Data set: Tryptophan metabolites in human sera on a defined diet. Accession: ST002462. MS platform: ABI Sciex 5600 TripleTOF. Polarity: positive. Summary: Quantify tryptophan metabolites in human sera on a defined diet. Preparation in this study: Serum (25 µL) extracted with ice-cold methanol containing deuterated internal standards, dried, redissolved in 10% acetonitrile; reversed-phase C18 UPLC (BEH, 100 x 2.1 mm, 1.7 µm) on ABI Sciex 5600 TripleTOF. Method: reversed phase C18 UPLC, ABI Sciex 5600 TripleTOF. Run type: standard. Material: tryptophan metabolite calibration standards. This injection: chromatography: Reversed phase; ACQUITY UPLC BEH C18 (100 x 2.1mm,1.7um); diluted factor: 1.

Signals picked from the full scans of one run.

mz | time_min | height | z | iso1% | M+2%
133.979 | 0.92 | 8.2e1 | - | - | -
88.082 | 0.92 | 7.3e1 | - | - | -
242.282 | 0.92 | 5.5e1 | - | - | -
207.972 | 0.96 | 2.0e2 | - | - | -
235.970 | 0.96 | 1.7e2 | - | - | -
185.947 | 0.96 | 1.7e2 | - | - | -
169.115 | 0.96 | 1.5e2 | - | - | -
234.970 | 0.96 | 1.5e2 | - | - | -
129.066 | 0.96 | 1.3e2 | - | - | -
113.044 | 0.96 | 1.2e2 | - | - | -
125.981 | 0.96 | 1.1e2 | - | - | -
152.086 | 0.96 | 1.1e2 | - | - | -
138.068 | 0.96 | 9.7e1 | - | - | -
218.129 | 0.96 | 9.4e1 | - | - | -
175.133 | 0.96 | 8.7e1 | - | - | -
385.354 | 0.96 | 8.6e1 | - | - | -
155.018 | 0.96 | 8.3e1 | - | - | -
133.113 | 0.96 | 6.5e1 | - | - | -
53.942 | 0.96 | 5.7e1 | - | - | -
105.079 | 0.96 | 5.6e1 | - | - | -
169.927 | 0.96 | 5.5e1 | - | - | -
189.148 | 0.96 | 5.3e1 | - | - | -
70.070 | 0.96 | 5.3e1 | - | - | -
173.097 | 1.00 | 2.0e2 | - | - | -
132.978 | 1.00 | 1.4e2 | - | - | -
127.985 | 1.00 | 1.1e2 | - | - | -
239.916 | 1.00 | 8.0e1 | - | - | -
123.128 | 1.00 | 6.8e1 | - | - | -
466.506 | 1.00 | 5.6e1 | - | - | -
260.917 | 1.04 | 1.1e2 | - | - | -
195.138 | 1.04 | 9.8e1 | - | - | -
105.965 | 1.04 | 8.1e1 | - | - | -
207.052 | 1.04 | 7.4e1 | - | - | -
115.049 | 1.04 | 3.8e1 | - | - | -
147.967 | 1.08 | 2.2e2 | - | - | -
197.927 | 1.08 | 2.1e2 | - | - | -
143.951 | 1.08 | 2.1e2 | - | - | -
197.982 | 1.08 | 2.0e2 | - | - | -
229.245 | 1.08 | 1.9e2 | - | - | -
245.885 | 1.08 | 1.9e2 | - | - | -
183.128 | 1.08 | 1.9e2 | - | - | -
102.963 | 1.08 | 1.8e2 | - | - | -
167.094 | 1.08 | 1.8e2 | - | - | -
167.123 | 1.08 | 1.6e2 | - | - | -
223.089 | 1.08 | 1.6e2 | - | - | -
381.326 | 1.08 | 1.6e2 | - | - | -
236.201 | 1.08 | 1.6e2 | - | - | -
281.085 | 1.08 | 1.5e2 | - | - | -
163.128 | 1.08 | 1.5e2 | - | - | -
170.099 | 1.08 | 1.5e2 | - | - | -
202.132 | 1.08 | 1.4e2 | - | - | -
181.116 | 1.08 | 1.4e2 | - | - | -
177.184 | 1.08 | 1.3e2 | - | - | -
173.998 | 1.08 | 1.3e2 | - | - | -
270.313 | 1.08 | 1.3e2 | - | - | -
356.120 | 1.08 | 1.2e2 | - | - | -
105.944 | 1.08 | 1.1e2 | - | - | -
104.080 | 1.08 | 1.0e2 | - | - | -
137.004 | 1.08 | 9.5e1 | - | - | -
235.232 | 1.08 | 9.4e1 | - | - | -
146.951 | 1.08 | 9.2e1 | - | - | -
186.132 | 1.08 | 9.0e1 | - | - | -
91.512 | 1.08 | 8.7e1 | - | - | -
99.125 | 1.08 | 8.6e1 | - | - | -
276.938 | 1.08 | 8.5e1 | - | - | -
189.886 | 1.08 | 8.0e1 | - | - | -
70.996 | 1.08 | 7.7e1 | - | - | -
173.985 | 1.11 | 6.5e1 | - | - | -
297.295 | 1.15 | 1.9e2 | - | - | -
188.114 | 1.15 | 1.7e2 | - | - | -
271.293 | 1.15 | 1.4e2 | - | - | -
133.042 | 1.15 | 9.5e1 | - | - | -
188.075 | 1.15 | 8.7e1 | - | - | -
135.941 | 1.19 | 9.4e1 | - | - | -
184.960 | 1.23 | 1.9e2 | - | - | -
213.151 | 1.23 | 1.1e2 | - | - | -
127.161 | 1.23 | 1.0e2 | - | - | -
243.997 | 1.27 | 2.2e2 | - | - | -
279.193 | 1.27 | 1.9e2 | - | - | -
138.966 | 1.27 | 1.8e2 | - | - | -
162.968 | 1.27 | 1.7e2 | - | - | -
173.979 | 1.27 | 1.3e2 | - | - | -
208.007 | 1.27 | 1.2e2 | - | - | -
381.328 | 1.27 | 9.9e1 | - | - | -
197.177 | 1.27 | 9.6e1 | - | - | -
260.969 | 1.42 | 1.6e2 | - | - | -
185.946 | 1.42 | 1.6e2 | - | - | -
185.116 | 1.42 | 1.5e2 | - | - | -
179.126 | 1.42 | 1.3e2 | - | - | -
149.961 | 1.42 | 1.1e2 | - | - | -
209.966 | 1.42 | 1.1e2 | - | - | -
170.135 | 1.42 | 9.5e1 | - | - | -
207.971 | 1.42 | 8.3e1 | - | - | -
198.100 | 1.42 | 8.2e1 | - | - | -
111.091 | 1.42 | 6.1e1 | - | - | -
168.085 | 1.42 | 5.7e1 | - | - | -
148.052 | 1.42 | 5.3e1 | - | - | -
74.943 | 1.42 | 5.2e1 | - | - | -
133.113 | 1.42 | 4.5e1 | - | - | -
177.000 | 1.46 | 1.8e2 | - | - | -
